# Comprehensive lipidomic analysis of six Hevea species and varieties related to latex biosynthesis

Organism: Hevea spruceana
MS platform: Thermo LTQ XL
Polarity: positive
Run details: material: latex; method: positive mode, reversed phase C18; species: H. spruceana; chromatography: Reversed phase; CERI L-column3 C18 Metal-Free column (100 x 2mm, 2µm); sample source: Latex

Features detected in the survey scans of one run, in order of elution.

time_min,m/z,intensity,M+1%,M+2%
23.06,249.1,3.3e3,-,-
23.06,665.4,2.6e3,-,-
23.13,679.6,8.8e3,-,-
23.13,219.2,4.8e3,-,-
23.67,355.2,6.0e3,-,-
23.67,784.7,5.0e3,-,-
23.79,872.7,4.7e3,-,-
23.86,698.2,5.6e3,-,-
23.86,1025.3,3.3e3,-,-
23.93,596.2,4.0e3,-,-
24.00,721.6,7.1e3,-,-
24.00,1245.8,7.0e3,79,-
24.00,359.0,6.0e3,-,-
24.00,219.2,4.6e3,-,-
24.00,349.2,3.2e3,-,-
24.07,1252.9,8.0e3,85,-
24.07,790.3,3.7e3,-,-
24.13,962.8,8.0e3,-,-
24.13,702.6,7.1e3,-,-
24.13,217.2,3.1e3,-,-
24.20,980.8,7.8e3,-,-
24.20,762.3,7.6e3,-,-
24.20,1031.5,3.2e3,-,-
24.27,851.7,9.2e3,-,-
24.27,960.8,8.3e3,-,-
24.27,1028.8,7.2e3,-,-
24.27,902.8,5.1e3,-,-
24.34,737.2,4.5e3,-,-
24.41,503.1,8.2e3,-,-
24.41,676.6,6.9e3,-,-
24.48,639.6,6.5e3,-,-
24.48,1146.6,3.2e3,-,-
24.54,683.6,6.0e3,-,-
24.54,790.3,5.7e3,-,-
24.54,639.2,5.2e3,-,-
24.54,808.7,4.7e3,-,-
24.54,1104.9,3.2e3,-,-
24.68,746.4,6.7e3,-,-
24.68,349.2,6.1e3,-,-
24.68,203.1,5.1e3,-,-
